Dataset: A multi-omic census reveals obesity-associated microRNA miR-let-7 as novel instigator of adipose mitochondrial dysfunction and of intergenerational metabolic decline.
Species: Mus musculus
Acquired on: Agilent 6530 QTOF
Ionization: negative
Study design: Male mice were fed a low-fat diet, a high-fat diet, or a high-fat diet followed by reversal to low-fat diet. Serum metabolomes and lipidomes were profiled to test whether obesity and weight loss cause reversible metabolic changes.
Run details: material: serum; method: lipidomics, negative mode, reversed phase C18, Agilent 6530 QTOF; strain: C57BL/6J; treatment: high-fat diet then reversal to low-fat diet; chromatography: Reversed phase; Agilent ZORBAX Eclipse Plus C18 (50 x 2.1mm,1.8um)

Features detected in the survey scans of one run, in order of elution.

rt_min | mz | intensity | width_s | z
4.56 | 1001.573 | 1.8e3 | 5 | 1
4.56 | 269.247 | 1.7e3 | 11 | -
4.56 | 475.213 | 1.6e3 | 24 | -
4.56 | 284.268 | 1.6e3 | 11 | -
4.56 | 1083.572 | 1.5e3 | 5 | 1
4.56 | 819.538 | 1.2e3 | 6 | 1
4.56 | 1165.575 | 1.2e3 | 6 | -
4.57 | 919.567 | 2.5e3 | 6 | 1
4.57 | 155.004 | 2.0e3 | 22 | -
4.57 | 375.182 | 2.0e3 | 13 | -
4.57 | 253.037 | 1.6e3 | 7 | -
4.57 | 846.572 | 1.2e3 | 4 | -
4.58 | 774.538 | 1.5e3 | 4 | -
4.59 | 341.114 | 3.4e3 | 38 | -
4.59 | 225.008 | 2.2e3 | 12 | -
4.59 | 1025.556 | 1.7e3 | 6 | -
4.59 | 1330.063 | 1.4e3 | 4 | 1
4.59 | 513.334 | 1.2e3 | 6 | -
4.60 | 684.542 | 2.2e3 | 4 | 1
4.60 | 462.370 | 1.7e3 | 5 | -
4.60 | 288.018 | 1.1e3 | 6 | -
4.60 | 555.443 | 1.1e3 | 21 | -
4.60 | 300.010 | 1.1e3 | 4 | -
4.60 | 461.365 | 2.8e3 | 6 | -
4.60 | 430.160 | 2.2e3 | 11 | -
4.61 | 798.537 | 2.1e3 | 3 | 1
4.61 | 1588.108 | 1.6e3 | 5 | 1
4.61 | 1256.004 | 1.5e3 | 4 | 1
4.61 | 991.555 | 1.2e3 | 11 | -
4.62 | 1021.526 | 2.0e3 | 6 | 1
4.63 | 217.126 | 1.6e3 | 5 | -
4.63 | 481.390 | 1.4e3 | 6 | -
4.64 | 219.008 | 1.1e3 | 7 | -
4.65 | 1065.522 | 3.4e3 | 9 | 1
4.65 | 779.562 | 1.6e3 | 7 | -
4.65 | 985.494 | 1.1e3 | 3 | -
4.66 | 1131.557 | 3.2e3 | 11 | 1
4.66 | 983.523 | 2.1e3 | 7 | 1
4.66 | 850.571 | 1.1e3 | 6 | -
4.67 | 1147.524 | 2.1e3 | 10 | 1
4.69 | 454.121 | 1.9e3 | 54 | -
4.69 | 806.596 | 1.6e3 | 5 | 1
4.70 | 752.536 | 3.1e3 | 9 | 1
4.70 | 777.555 | 2.3e3 | 8 | 1
4.70 | 599.325 | 1.2e3 | 7 | -
4.70 | 764.546 | 3.3e3 | 7 | 1
4.70 | 653.512 | 2.7e3 | 3 | -
4.70 | 997.562 | 1.5e3 | 12 | -
4.70 | 1213.557 | 1.4e3 | 9 | -
4.71 | 653.517 | 3.2e3 | 7 | 1
4.71 | 711.518 | 2.7e3 | 8 | -
4.71 | 817.566 | 1.9e3 | 4 | -
4.71 | 337.311 | 1.3e3 | 3 | -
4.72 | 751.533 | 2.9e3 | 7 | -
4.72 | 978.572 | 2.2e3 | 8 | 1
4.72 | 269.251 | 1.9e3 | 9 | -
4.73 | 367.360 | 1.2e3 | 8 | -
4.74 | 944.564 | 3.2e3 | 6 | -
4.74 | 499.174 | 2.6e3 | 13 | -
4.74 | 1002.563 | 1.7e3 | 5 | -
4.74 | 776.582 | 1.3e3 | 12 | -
4.74 | 1026.563 | 1.2e3 | 6 | 1
4.74 | 285.185 | 1.2e3 | 8 | -
4.75 | 718.551 | 1.9e3 | 7 | -
4.75 | 857.568 | 1.5e3 | 4 | -
4.75 | 1002.569 | 1.4e3 | 15 | -
4.75 | 796.555 | 3.1e3 | 9 | -
4.75 | 446.373 | 1.5e3 | 9 | -
4.75 | 215.040 | 1.3e3 | 3 | -
4.75 | 996.553 | 1.1e3 | 4 | -
4.76 | 732.563 | 1.8e3 | 7 | -
4.76 | 560.476 | 1.6e3 | 12 | -
4.76 | 902.573 | 1.2e3 | 8 | -
4.76 | 157.086 | 1.2e3 | 8 | -
4.77 | 430.159 | 3.0e3 | 12 | -
4.77 | 746.575 | 2.7e3 | 5 | -
4.77 | 945.565 | 2.0e3 | 9 | 1
4.77 | 817.561 | 2.0e3 | 14 | -
4.77 | 1478.869 | 1.6e3 | 7 | -
4.77 | 858.573 | 1.5e3 | 5 | -
4.77 | 202.034 | 1.4e3 | 5 | -
4.77 | 588.464 | 1.3e3 | 3 | -
4.77 | 569.452 | 1.3e3 | 4 | -
4.77 | 740.535 | 1.2e3 | 6 | -
4.77 | 579.407 | 1.2e3 | 6 | -
4.77 | 473.286 | 1.2e3 | 18 | -
4.77 | 563.395 | 1.2e3 | 2 | -
4.77 | 923.569 | 1.1e3 | 10 | -
4.78 | 441.256 | 2.8e3 | 7 | -
4.78 | 769.547 | 2.7e3 | 9 | 1
4.78 | 113.992 | 2.4e3 | 10 | -
4.78 | 186.043 | 2.1e3 | 7 | -
4.78 | 431.173 | 1.9e3 | 7 | -
4.78 | 837.554 | 1.8e3 | 6 | -
4.78 | 539.376 | 1.8e3 | 7 | -
4.78 | 202.074 | 1.6e3 | 4 | -
4.78 | 776.562 | 1.4e3 | 3 | -
4.78 | 160.979 | 1.4e3 | 10 | -
4.78 | 993.592 | 1.4e3 | 5 | -
4.78 | 307.209 | 1.3e3 | 8 | -
4.78 | 146.984 | 1.2e3 | 8 | -
4.78 | 439.380 | 1.2e3 | 6 | -
4.78 | 747.564 | 1.1e3 | 5 | -
4.78 | 349.239 | 1.1e3 | 6 | -
4.79 | 374.996 | 3.3e3 | 11 | -
4.79 | 161.049 | 2.5e3 | 6 | -
4.79 | 365.267 | 2.4e3 | 9 | -
4.79 | 335.223 | 2.3e3 | 4 | -
4.79 | 373.207 | 2.3e3 | 9 | -
4.79 | 347.152 | 2.2e3 | 5 | -
4.79 | 378.106 | 2.1e3 | 3 | -
4.79 | 377.103 | 2.1e3 | 5 | -
4.79 | 875.564 | 2.0e3 | 16 | 1
4.79 | 425.261 | 1.8e3 | 7 | -
4.79 | 857.550 | 1.4e3 | 5 | -
4.79 | 221.077 | 1.3e3 | 6 | -
4.79 | 115.033 | 1.3e3 | 10 | -
4.79 | 749.540 | 1.1e3 | 5 | -
4.79 | 186.115 | 1.1e3 | 15 | -
4.79 | 100.043 | 1.1e3 | 9 | -
4.79 | 455.015 | 1.1e3 | 4 | -
4.79 | 892.557 | 1.1e3 | 10 | -
4.80 | 297.088 | 3.0e3 | 7 | -
4.80 | 128.037 | 3.0e3 | 5 | -
4.80 | 151.003 | 2.8e3 | 11 | -
4.80 | 160.064 | 2.8e3 | 7 | -
4.80 | 276.996 | 2.6e3 | 10 | -
4.80 | 209.009 | 2.3e3 | 8 | -
4.80 | 856.562 | 2.1e3 | 2 | -
4.80 | 339.202 | 2.1e3 | 8 | -
4.80 | 365.037 | 2.1e3 | 8 | -
4.80 | 475.213 | 2.1e3 | 26 | -
4.80 | 130.947 | 1.9e3 | 8 | -
4.80 | 105.021 | 1.8e3 | 10 | -
4.80 | 376.178 | 1.7e3 | 9 | -
4.80 | 421.222 | 1.6e3 | 10 | -
4.80 | 1479.874 | 1.6e3 | 6 | -
4.80 | 296.105 | 1.5e3 | 7 | -
4.80 | 173.046 | 1.4e3 | 6 | -
4.80 | 94.987 | 1.4e3 | 4 | -
4.80 | 426.369 | 1.3e3 | 25 | -
4.80 | 709.516 | 1.3e3 | 7 | -
4.80 | 297.249 | 1.3e3 | 6 | -
4.80 | 253.142 | 1.2e3 | 4 | -
4.80 | 185.049 | 1.2e3 | 5 | -
4.80 | 417.039 | 1.2e3 | 9 | -
4.80 | 200.062 | 1.1e3 | 6 | -
4.80 | 419.232 | 1.1e3 | 6 | -
4.80 | 176.059 | 3.1e3 | 6 | -
4.80 | 363.253 | 2.9e3 | 9 | -
4.80 | 456.999 | 2.8e3 | 8 | -
4.80 | 224.033 | 2.7e3 | 8 | -
4.80 | 483.143 | 2.6e3 | 6 | -
4.80 | 135.033 | 2.5e3 | 9 | -
4.80 | 101.023 | 2.4e3 | 7 | -
4.80 | 118.972 | 2.1e3 | 6 | -
4.80 | 551.033 | 2.1e3 | 8 | -
4.80 | 161.052 | 2.1e3 | 8 | -
4.80 | 466.313 | 2.0e3 | 17 | -
4.80 | 627.020 | 2.0e3 | 8 | -
4.80 | 435.183 | 1.7e3 | 7 | -
4.80 | 101.937 | 1.6e3 | 9 | -
4.80 | 280.108 | 1.5e3 | 12 | -
4.80 | 386.137 | 1.4e3 | 8 | -
4.80 | 913.727 | 1.4e3 | 5 | -
4.80 | 391.186 | 1.4e3 | 8 | -
4.80 | 449.005 | 1.4e3 | 7 | -
4.80 | 464.139 | 1.2e3 | 5 | -
4.80 | 481.174 | 1.2e3 | 6 | -
4.80 | 240.981 | 1.2e3 | 11 | -
4.80 | 198.077 | 1.2e3 | 8 | -
4.80 | 165.043 | 1.2e3 | 4 | -
4.80 | 818.560 | 1.1e3 | 8 | -
4.80 | 845.586 | 1.1e3 | 6 | -
4.81 | 174.006 | 3.5e3 | 9 | -
4.81 | 421.160 | 3.3e3 | 10 | -
4.81 | 101.007 | 3.2e3 | 9 | -
4.81 | 335.038 | 2.8e3 | 9 | -
4.81 | 539.001 | 2.8e3 | 7 | -
4.81 | 855.542 | 2.8e3 | 5 | -
4.81 | 373.014 | 2.7e3 | 9 | -
4.81 | 359.190 | 2.6e3 | 8 | -
4.81 | 557.458 | 2.5e3 | 24 | 1
4.81 | 445.367 | 2.5e3 | 9 | -
4.81 | 139.009 | 2.4e3 | 8 | -
4.81 | 198.033 | 2.2e3 | 5 | -
4.81 | 381.233 | 2.1e3 | 7 | -
4.81 | 447.038 | 2.1e3 | 6 | -
4.81 | 382.136 | 2.0e3 | 7 | -
4.81 | 210.043 | 1.9e3 | 6 | -
4.81 | 197.966 | 1.8e3 | 12 | -
4.81 | 297.153 | 1.8e3 | 7 | -
4.81 | 621.004 | 1.7e3 | 9 | -
4.81 | 169.018 | 1.7e3 | 6 | -
4.81 | 156.032 | 1.6e3 | 8 | -
4.81 | 104.038 | 1.6e3 | 7 | -
4.81 | 403.128 | 1.6e3 | 5 | -
4.81 | 134.051 | 1.6e3 | 7 | -
4.81 | 359.010 | 1.4e3 | 5 | -
4.81 | 485.282 | 1.4e3 | 8 | -
